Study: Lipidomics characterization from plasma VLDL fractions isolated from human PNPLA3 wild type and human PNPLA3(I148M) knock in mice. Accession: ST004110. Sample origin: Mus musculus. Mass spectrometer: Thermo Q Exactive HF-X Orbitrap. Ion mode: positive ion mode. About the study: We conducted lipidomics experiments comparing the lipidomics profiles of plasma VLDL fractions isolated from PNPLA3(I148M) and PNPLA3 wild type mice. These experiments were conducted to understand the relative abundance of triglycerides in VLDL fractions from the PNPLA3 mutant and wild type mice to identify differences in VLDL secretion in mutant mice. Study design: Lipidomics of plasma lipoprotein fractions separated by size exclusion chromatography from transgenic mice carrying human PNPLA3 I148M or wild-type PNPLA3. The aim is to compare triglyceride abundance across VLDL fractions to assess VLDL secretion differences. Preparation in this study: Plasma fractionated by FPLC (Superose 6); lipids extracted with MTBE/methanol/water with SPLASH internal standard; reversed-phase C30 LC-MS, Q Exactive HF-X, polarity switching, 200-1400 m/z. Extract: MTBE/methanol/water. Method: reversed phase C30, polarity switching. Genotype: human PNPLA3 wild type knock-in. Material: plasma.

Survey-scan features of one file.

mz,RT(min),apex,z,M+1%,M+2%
232.1545,25.10,2.4e5,-,-,-
309.1532,25.10,1.9e5,-,-,-
251.1251,25.10,1.7e5,-,-,-
1182.1834,25.10,1.6e5,-,-,-
271.1763,25.10,1.5e5,-,-,-
859.7618,25.12,1.5e5,-,-,-
211.1440,25.12,1.4e5,-,-,-
757.6939,25.13,1.5e5,-,-,-
293.1967,25.13,1.5e5,-,-,-
367.1707,25.13,1.3e5,-,-,-
360.3237,25.14,2.3e5,-,-,-
1100.0942,25.14,2.0e5,-,-,-
228.1455,25.14,1.7e5,-,-,-
224.9006,25.14,1.6e5,-,-,-
203.1503,25.14,1.5e5,-,-,-
409.1982,25.16,2.6e5,-,-,-
719.6500,25.16,2.1e5,-,-,-
561.5721,25.16,2.0e5,-,-,-
686.6555,25.16,1.8e5,-,-,-
565.5373,25.17,2.0e5,-,-,-
453.3981,25.19,1.6e5,-,-,-
549.4817,25.20,2.0e5,-,-,-
407.3346,25.20,1.7e5,-,-,-
338.2174,25.20,1.7e5,-,-,-
969.9979,25.20,1.6e5,-,-,-
577.5693,25.20,1.4e5,-,-,-
388.2541,25.22,2.3e5,-,-,-
791.6903,25.22,2.2e5,-,-,-
329.1568,25.22,1.7e5,-,-,-
619.5960,25.22,1.6e5,-,-,-
419.3150,25.22,1.6e5,-,-,-
325.2598,25.22,1.6e5,-,-,-
1056.0424,25.22,1.5e5,-,-,-
278.2689,25.23,1.7e5,-,-,-
621.6006,25.23,1.4e5,-,-,-
438.2276,25.25,2.8e5,-,-,-
304.1211,25.25,2.1e5,-,-,-
220.1057,25.25,1.9e5,-,-,-
286.2375,25.25,1.8e5,-,-,-
327.0080,25.25,1.8e5,-,-,-
509.4745,25.25,1.6e5,-,-,-
547.2892,25.25,1.6e5,-,-,-
496.3846,25.25,1.5e5,-,-,-
381.3405,25.25,1.3e5,-,-,-
301.1262,25.26,2.1e5,-,-,-
373.1832,25.26,2.1e5,-,-,-
469.3933,25.26,1.8e5,-,-,-
452.3578,25.26,1.7e5,-,-,-
313.1167,25.28,2.8e5,-,-,-
241.0696,25.28,2.6e5,-,-,-
240.1705,25.28,2.3e5,-,-,-
429.3189,25.28,2.3e5,-,-,-
261.1961,25.28,2.1e5,-,-,-
257.1359,25.28,1.8e5,-,-,-
233.1009,25.28,1.6e5,-,-,-
263.1249,25.29,4.4e5,-,-,-
248.1120,25.29,2.6e5,-,-,-
204.1240,25.29,2.5e5,-,-,-
248.1241,25.29,2.1e5,-,-,-
309.2281,25.30,3.6e5,-,-,-
248.0454,25.30,3.2e5,-,-,-
369.2976,25.30,2.9e5,-,-,-
281.1593,25.30,2.8e5,-,-,-
443.3346,25.32,4.3e5,-,-,-
207.1493,25.32,3.3e5,-,-,-
457.2772,25.32,2.7e5,-,-,-
230.1013,25.32,2.7e5,-,-,-
297.1921,25.32,2.6e5,-,-,-
257.1143,25.32,2.5e5,-,-,-
311.2077,25.32,2.5e5,-,-,-
263.1491,25.32,2.4e5,-,-,-
251.1251,25.32,2.4e5,-,-,-
413.3236,25.32,2.4e5,-,-,-
271.1765,25.32,2.3e5,-,-,-
254.1243,25.33,4.5e5,-,-,-
235.1185,25.33,4.4e5,-,-,-
277.1404,25.33,4.4e5,-,-,-
213.1096,25.33,4.4e5,-,-,-
244.1404,25.33,4.3e5,-,-,-
243.1452,25.33,4.2e5,-,-,-
224.1758,25.33,4.0e5,-,-,-
295.2128,25.33,3.9e5,-,-,-
210.1602,25.33,3.9e5,-,-,-
240.1081,25.33,3.8e5,-,-,-
385.2927,25.33,3.7e5,-,-,-
232.1548,25.33,3.5e5,-,-,-
296.1330,25.33,3.3e5,-,-,-
282.1173,25.33,3.3e5,-,-,-
266.1973,25.33,3.2e5,-,-,-
276.1566,25.33,2.8e5,-,-,-
321.1920,25.33,2.8e5,-,-,-
331.2088,25.33,2.8e5,-,-,-
303.2540,25.33,2.6e5,-,-,-
276.1451,25.33,2.6e5,-,-,-
282.1922,25.33,2.5e5,-,-,-
279.1438,25.33,2.3e5,-,-,-
291.2539,25.33,2.2e5,-,-,-
395.2397,25.33,2.2e5,-,-,-
379.2451,25.33,2.2e5,-,-,-
297.2648,25.33,2.1e5,-,-,-
